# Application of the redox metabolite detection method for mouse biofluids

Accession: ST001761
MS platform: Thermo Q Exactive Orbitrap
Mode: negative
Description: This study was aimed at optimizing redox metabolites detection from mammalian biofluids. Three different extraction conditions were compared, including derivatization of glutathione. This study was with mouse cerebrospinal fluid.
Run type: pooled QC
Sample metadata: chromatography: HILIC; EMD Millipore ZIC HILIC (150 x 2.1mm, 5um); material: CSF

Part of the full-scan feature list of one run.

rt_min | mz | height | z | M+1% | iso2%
2.82 | 188.986 | 2.7e4 | - | - | -
2.82 | 110.981 | 2.5e4 | - | - | -
2.82 | 191.108 | 2.4e4 | - | - | -
2.84 | 125.036 | 3.5e5 | - | - | -
2.84 | 199.982 | 3.3e4 | - | - | -
2.84 | 201.113 | 2.4e4 | - | - | -
2.84 | 372.067 | 2.3e4 | - | - | -
2.87 | 115.040 | 2.9e5 | - | - | -
2.87 | 305.052 | 6.0e4 | - | - | -
2.87 | 398.951 | 5.4e4 | - | - | -
2.87 | 199.961 | 4.0e4 | - | - | -
2.87 | 234.158 | 2.4e4 | - | - | -
2.89 | 244.946 | 4.5e4 | - | - | -
2.89 | 470.949 | 2.6e4 | - | - | -
2.90 | 76.970 | 3.3e5 | - | - | -
2.90 | 101.061 | 3.0e5 | - | - | -
2.90 | 83.014 | 1.7e5 | - | - | -
2.90 | 98.001 | 9.7e4 | - | - | -
2.90 | 204.051 | 7.2e4 | - | - | -
2.90 | 155.071 | 3.6e4 | - | - | -
2.90 | 214.036 | 3.6e4 | - | - | -
2.90 | 157.051 | 3.0e4 | - | - | -
2.90 | 137.024 | 2.5e4 | - | - | -
2.91 | 442.932 | 6.3e4 | - | - | -
2.91 | 310.003 | 4.3e4 | - | - | -
2.92 | 96.977 | 1.3e5 | - | - | -
2.92 | 84.009 | 1.2e5 | - | - | -
2.92 | 307.960 | 1.1e5 | - | - | -
2.92 | 169.087 | 3.9e4 | - | - | -
2.92 | 151.077 | 2.5e4 | - | - | -
2.95 | 161.989 | 4.0e5 | - | - | -
2.95 | 366.970 | 2.6e5 | - | - | -
2.95 | 448.966 | 1.6e5 | - | - | -
2.95 | 178.985 | 1.1e5 | - | - | -
2.95 | 179.992 | 8.5e4 | - | - | -
2.95 | 149.994 | 7.1e4 | - | - | -
2.95 | 469.957 | 6.6e4 | - | - | -
2.95 | 306.964 | 5.7e4 | - | - | -
2.95 | 116.960 | 5.6e4 | - | - | -
2.95 | 93.019 | 4.6e4 | - | - | -
2.95 | 186.041 | 3.6e4 | - | - | -
2.95 | 244.985 | 2.5e4 | - | - | -
2.95 | 77.970 | 2.5e4 | - | - | -
2.95 | 200.956 | 2.3e4 | - | - | -
2.97 | 157.007 | 5.8e4 | - | - | -
2.97 | 125.024 | 4.1e4 | - | - | -
2.97 | 190.036 | 4.0e4 | - | - | -
2.97 | 166.985 | 4.0e4 | - | - | -
2.97 | 220.936 | 3.3e4 | - | - | -
2.97 | 233.030 | 2.9e4 | - | - | -
2.97 | 149.061 | 2.5e4 | - | - | -
2.97 | 125.061 | 2.4e4 | - | - | -
3.00 | 114.020 | 7.5e4 | - | - | -
3.00 | 207.139 | 2.9e4 | - | - | -
3.02 | 447.975 | 3.9e5 | - | - | -
3.02 | 144.030 | 1.4e5 | - | - | -
3.02 | 116.934 | 8.4e4 | - | - | -
3.02 | 262.974 | 7.1e4 | - | - | -
3.02 | 219.969 | 5.6e4 | - | - | -
3.02 | 111.045 | 3.2e4 | - | - | -
3.02 | 313.165 | 3.1e4 | - | - | -
3.02 | 78.011 | 3.0e4 | - | - | -
3.02 | 116.035 | 3.0e4 | - | - | -
3.02 | 111.020 | 3.0e4 | - | - | -
3.02 | 277.145 | 2.9e4 | - | - | -
3.02 | 170.991 | 2.9e4 | - | - | -
3.02 | 223.798 | 2.6e4 | - | - | -
3.02 | 214.833 | 2.6e4 | - | - | -
3.02 | 105.022 | 2.5e4 | - | - | -
3.02 | 211.134 | 2.5e4 | - | - | -
3.02 | 368.966 | 2.4e4 | - | - | -
3.02 | 223.134 | 2.3e4 | - | - | -
3.02 | 339.327 | 2.3e4 | - | - | -
3.04 | 292.975 | 6.4e4 | - | - | -
3.05 | 130.931 | 2.2e5 | - | - | -
3.05 | 114.936 | 1.7e5 | - | - | -
3.05 | 224.978 | 1.7e5 | - | - | -
3.05 | 132.929 | 1.3e5 | - | - | -
3.05 | 139.023 | 4.9e4 | - | - | -
3.05 | 194.869 | 3.6e4 | - | - | -
3.05 | 224.986 | 3.4e4 | - | - | -
3.05 | 96.985 | 3.2e4 | - | - | -
3.05 | 293.051 | 2.7e4 | - | - | -
3.05 | 714.928 | 2.5e4 | - | - | -
3.05 | 465.305 | 2.5e4 | - | - | -
3.05 | 173.082 | 2.4e4 | - | - | -
3.07 | 105.019 | 3.5e5 | - | - | -
3.07 | 194.011 | 2.8e5 | - | - | -
3.07 | 105.936 | 8.8e4 | - | - | -
3.07 | 123.902 | 7.8e4 | - | - | -
3.07 | 157.020 | 6.1e4 | - | - | -
3.07 | 107.934 | 5.2e4 | - | - | -
3.07 | 183.984 | 5.1e4 | - | - | -
3.07 | 218.985 | 5.0e4 | - | - | -
3.07 | 155.046 | 4.8e4 | - | - | -
3.07 | 273.025 | 4.4e4 | - | - | -
3.07 | 97.983 | 4.0e4 | - | - | -
3.07 | 287.997 | 4.0e4 | - | - | -
3.07 | 155.000 | 3.5e4 | - | - | -
3.07 | 125.900 | 3.3e4 | - | - | -
